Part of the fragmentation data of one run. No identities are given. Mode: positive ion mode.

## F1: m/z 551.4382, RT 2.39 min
large [>20%] at m/z 534.2917; 295.1952; 119.0855.
small [<20%] at m/z 313.2072; 120.0888; 237.1654; 491.2215; 238.1687; 133.0646; 310.1386; 357.2813; 414.2105; 184.0687; 280.1306; 236.1532; 413.2013; 59.0631; 135.0783; 413.3195; 377.2592; 309.1326; 399.2105; 471.3665; 235.1480; 134.0684; 356.2814; 279.1272; 232.9851; 489.2189.

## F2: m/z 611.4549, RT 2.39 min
large [>20%] at m/z 295.1932; 551.4343; 576.4695; 313.2041; 611.4515; 594.4850.
small [<20%] at m/z 355.2219; 558.4472; 279.2309; 355.0696; 355.2601; 280.2287; 558.4695; 491.2251; 296.1911; 277.2205; 404.3546; 553.2585; 417.1461; 294.2612; 404.3694; 295.2293; 280.2422; 281.1738; 551.2288; 543.4365; 569.4409; 391.3594; 187.1493; 593.4765; 320.2688; 195.0344.

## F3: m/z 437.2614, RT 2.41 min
large [>20%] at m/z 377.1958; 59.0638.
small [<20%] at m/z 420.3069; 265.2475; 402.2924; 256.9646; 377.2178; 339.2872; 357.3120; 355.2799; 317.0245; 195.0427; 295.2097; 395.2242; 98.9788; 357.2832; 333.2210; 323.1248; 295.1873; 265.2609; 175.0488; 135.1190.

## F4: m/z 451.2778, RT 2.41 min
large [>20%] at m/z 451.2784; 390.9747; 59.0618.
small [<20%] at m/z 352.3186; 415.3558; 100.1126; 392.2890.

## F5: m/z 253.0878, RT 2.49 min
large [>20%] at m/z 195.0367; 116.9681; 59.0630.
small [<20%] at m/z 253.0916; 134.9770; 114.9518; 88.9379; 152.9888.

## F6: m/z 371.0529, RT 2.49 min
large [>20%] at m/z 371.0555; 195.0358; 116.9697; 268.9543; 59.0616.
small [<20%] at m/z 329.0171; 152.9897; 106.0845; 311.0081; 268.2593; 134.9772; 328.9959; 252.9559; 232.9870; 355.0657; 70.0659; 129.0529; 267.0125.

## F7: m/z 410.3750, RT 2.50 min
large [>20%] at m/z 149.0240; 410.3757; 59.0624; 393.2288.
small [<20%] at m/z 261.1457; 167.0326; 279.1595; 393.3190; 328.2290; 375.3196; 71.0881; 239.1431; 217.0211; 115.0738; 113.1312; 369.1413; 336.1910; 393.2553.

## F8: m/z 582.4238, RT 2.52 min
large [>20%] at m/z 524.3715.
small [<20%] at m/z 582.4231; 184.0735; 506.3597; 104.1077.

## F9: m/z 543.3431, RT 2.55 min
large [>20%] at m/z 543.3435.
small [<20%] at m/z 506.3603; 104.1071; 513.8048; 459.2208; 162.9451; 506.2981; 240.1011; 329.2178; 86.1004; 477.2278; 346.9464; 503.2305; 541.6021; 341.2988; 506.2768; 483.1927; 217.0160; 341.3160; 192.9708; 373.2008; 504.8038; 125.0033; 403.1879; 330.2104; 316.9568; 136.9298; 60.0837; 485.2108; 484.2910.

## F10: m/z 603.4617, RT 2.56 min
large [>20%] at m/z 321.2112; 603.4609.
small [<20%] at m/z 339.2223.

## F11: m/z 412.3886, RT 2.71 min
large [>20%] at m/z 412.3931; 59.0637.
small [<20%] at m/z 217.0195; 218.0217; 293.0169; 353.2691; 232.9878; 250.9850; 335.3013; 353.2848; 353.2554.

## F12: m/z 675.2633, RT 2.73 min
large [>20%] at m/z 675.2562; 546.3129.
small [<20%] at m/z 490.2479; 528.3042; 602.3780; 323.1850; 267.1218; 545.3090; 472.2437; 434.1871; 489.2457; 324.1874; 527.3048; 416.1765; 584.3662; 415.1761; 471.2391; 658.4351; 433.1850; 268.1281; 640.4250; 637.2916; 658.4585; 601.3782; 659.2855; 581.2385; 637.3187; 638.3025; 163.1127; 379.2467; 219.1736; 659.3177; 583.3679; 563.2718; 380.2576; 582.2469.

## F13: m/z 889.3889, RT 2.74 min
large [>20%] at m/z 253.0892; 195.0354; 695.3589; 889.3801.
small [<20%] at m/z 59.0633; 831.3280.

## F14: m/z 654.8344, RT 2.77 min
large [>20%] at m/z 637.3043; 581.2429; 638.3093.
small [<20%] at m/z 525.1808; 582.2471; 337.0241; 393.0860; 469.1156; 526.1817.

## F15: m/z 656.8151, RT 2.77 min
large [>20%] at m/z 639.3115; 583.2487.
small [<20%] at m/z 637.3054; 640.3135; 582.2471; 581.2408; 656.8060; 527.1801; 526.1873; 654.3359; 638.3046; 584.2573; 337.0272; 394.0879; 393.0894.

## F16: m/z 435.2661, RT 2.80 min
large [>20%] at m/z 353.2662; 435.2699; 375.2503.
small [<20%] at m/z 104.9923; 301.2104; 137.0222; 301.1873.

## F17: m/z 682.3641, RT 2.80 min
large [>20%] at m/z 682.3645; 637.3004.
small [<20%] at m/z 581.2387; 525.1762; 350.7603; 516.9014; 393.0905; 351.2649; 581.2761; 680.1567; 352.2681; 637.2559.

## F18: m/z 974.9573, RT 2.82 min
large [>20%] at m/z 637.3107; 659.2903; 654.3275.
small [<20%] at m/z 644.3064; 640.2968; 662.3213; 655.3189; 644.4139; 659.3129; 581.2404; 524.3506; 644.3237; 643.3153; 337.2850; 621.5371.

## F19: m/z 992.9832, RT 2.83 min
large [>20%] at m/z 661.2902; 637.3061; 660.2943; 662.2972; 659.2792; 695.3624; 662.4773; 662.5120; 662.2701; 637.3428.
small [<20%] at m/z 661.3209; 637.3204; 660.2562; 660.3251; 654.3211; 332.1989; 525.1896; 353.2635.

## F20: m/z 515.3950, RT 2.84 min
large [>20%] at m/z 350.2592; 515.3993; 353.2696.
small [<20%] at m/z 184.9892; 295.1989; 361.1991; 387.2324; 130.9984; 387.2663; 321.2296; 247.1667; 109.1007; 231.1444; 199.1617; 321.2056; 57.0772.

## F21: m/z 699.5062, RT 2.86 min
large [>20%] at m/z 699.5076; 369.2386; 295.1928; 607.4646; 625.4694; 387.2425.
small [<20%] at m/z 639.3091; 313.2064; 639.4959; 429.2462; 534.3751; 601.5120; 369.2947; 639.4754; 461.2773; 131.0060; 579.5288; 368.2596; 639.3267; 332.2155; 532.2791; 643.4814; 640.5009; 351.2238; 583.2391; 429.2581.

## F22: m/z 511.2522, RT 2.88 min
large [>20%] at m/z 451.2339; 511.2589; 377.1961.
small [<20%] at m/z 390.9759; 213.0041; 353.2627; 437.2032; 104.1088; 184.0683; 185.0783.

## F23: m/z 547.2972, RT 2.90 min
large [>20%] at m/z 217.0179; 547.2915.
small [<20%] at m/z 353.2651; 488.2814; 427.0135; 429.2566.

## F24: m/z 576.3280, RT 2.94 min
large [>20%] at m/z 531.2742; 576.3329; 119.0858.
small [<20%] at m/z 397.1996; 263.1278; 411.1847; 559.3052; 133.0657; 307.1187; 147.1187.

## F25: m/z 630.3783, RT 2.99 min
large [>20%] at m/z 630.3780; 531.2724.
small [<20%] at m/z 100.1138; 397.2026; 119.0870; 263.1255; 518.9860; 411.1753; 133.0649; 307.1123; 235.1612; 334.1846; 245.2267; 321.2154; 504.9673.

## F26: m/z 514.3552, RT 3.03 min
large [>20%] at m/z 514.3526; 455.2684; 205.1217; 321.2144.
small [<20%] at m/z 219.1734; 149.0607; 441.2599; 329.1383; 497.3782; 353.1776; 395.2501; 371.2416; 461.4108; 471.2767; 163.1161; 353.2663; 297.1141; 385.1960; 107.0494; 322.2083; 199.1633; 261.1860; 413.2481; 433.4018; 100.1120; 456.2783; 339.2282; 454.2171; 454.2343; 452.2323; 497.4099; 189.1615; 413.2797; 395.2316; 395.2690; 247.1372.

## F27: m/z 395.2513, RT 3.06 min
large [>20%] at m/z 321.2096; 335.2267; 201.0394.
small [<20%] at m/z 335.0444; 339.2425; 59.0625; 293.0206; 261.1206; 232.9793; 195.0256.

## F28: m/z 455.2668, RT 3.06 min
large [>20%] at m/z 321.2094; 455.2682; 395.2454; 339.2203.
small [<20%] at m/z 335.2309; 395.2618; 335.2182; 59.0652.

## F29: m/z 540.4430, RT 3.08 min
large [>20%] at m/z 540.4474; 327.2039.
small [<20%] at m/z 505.4200; 133.0848; 523.4352; 89.0606; 523.4091; 177.1124; 379.2777; 159.0819; 487.4142; 160.0834; 184.0744; 523.2781; 480.2283; 251.2130; 477.2530; 469.3956; 251.1963; 389.3463; 221.1475; 185.0849; 225.0546; 195.0482; 239.1484; 522.3777; 522.4067; 480.2577; 459.4107; 105.1116; 407.3534; 175.0139.

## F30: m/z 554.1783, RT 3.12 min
large [>20%] at m/z 371.1010; 355.0685; 223.0609; 281.0507; 554.1775; 266.9999.
small [<20%] at m/z 537.1442; 207.0328; 297.0860; 420.1837; 519.1439; 445.1239; 299.0631; 225.0451; 537.1693; 341.0269; 209.0098; 73.0476.

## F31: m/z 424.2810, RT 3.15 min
large [>20%] at m/z 424.2807; 239.1502; 407.3376; 237.1480.
small [<20%] at m/z 133.0845; 364.3222; 149.0229; 89.0607; 295.1832; 249.0641; 407.3626; 177.1109; 323.2231; 252.1282; 422.2667; 230.2494.

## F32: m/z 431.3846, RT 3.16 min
large [>20%] at m/z 431.3874; 237.0851; 195.0356.
small [<20%] at m/z 244.1935; 228.1956; 321.2081; 395.2415; 116.9668; 175.1510; 165.0866; 173.1339; 321.2217; 244.2560; 227.1918; 226.1774; 211.1663; 114.0914; 153.1258; 95.0869; 137.0947; 191.1485; 163.1432; 209.1475.

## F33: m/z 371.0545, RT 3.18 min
large [>20%] at m/z 195.0376; 371.0533; 116.9688; 329.0000; 59.0618; 310.9990; 293.0027; 232.9782.
small [<20%] at m/z 268.2640; 355.0826; 129.0559; 250.9944; 177.0249; 353.0457; 134.9777.

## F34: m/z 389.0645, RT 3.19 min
large [>20%] at m/z 195.0356; 116.9676.
small [<20%] at m/z 371.0536; 389.0618; 134.9804.

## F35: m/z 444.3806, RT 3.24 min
large [>20%] at m/z 444.3779; 324.2283; 59.0622; 310.2129; 384.2534.
small [<20%] at m/z 309.2106; 100.1124; 342.2368; 323.2242; 328.2252; 341.2332; 402.2585; 383.2454; 250.1827; 327.2124; 347.3146; 250.1690; 360.2601.

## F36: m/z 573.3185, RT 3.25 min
large [>20%] at m/z 573.3175; 217.0182; 195.0353; 161.1315; 532.2316.
small [<20%] at m/z 379.2808; 379.2671; 119.0847; 556.2990; 555.4264; 555.4610; 556.3253; 133.1026; 121.1003; 116.9704; 379.3094; 411.1787; 556.4227; 513.2272; 295.2201; 201.0444; 289.0811; 278.1118; 556.4460; 120.0896.

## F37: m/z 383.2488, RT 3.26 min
large [>20%] at m/z 323.2246; 341.2356.
small [<20%] at m/z 383.2478; 324.2309; 309.2026.

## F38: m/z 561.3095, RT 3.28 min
large [>20%] at m/z 217.0177; 561.3116.
small [<20%] at m/z 367.2841.

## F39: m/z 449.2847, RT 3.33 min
large [>20%] at m/z 367.2809; 389.2639.
small [<20%] at m/z 255.0071; 255.0894; 195.0477; 315.2292; 59.0618; 104.9901; 329.2429; 116.9744; 407.2668; 369.3066.

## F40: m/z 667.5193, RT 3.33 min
large [>20%] at m/z 667.5165; 323.2256; 607.4977.
small [<20%] at m/z 309.2098; 341.2344; 383.2459; 327.2146; 625.5126; 607.2740; 383.2754.

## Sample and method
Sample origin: Homo sapiens
Study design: Fasted plasma from bipolar disorder patients and healthy controls was profiled by lipidomics after a 7-day diet journaling period. The aim is to find differences in lipid concentrations between bipolar and control subjects while correcting for diet, age, gender and medication.
Sample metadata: method: positive mode QTOF; material: fasted plasma; clinical group: bipolar disorder (type I)
Title: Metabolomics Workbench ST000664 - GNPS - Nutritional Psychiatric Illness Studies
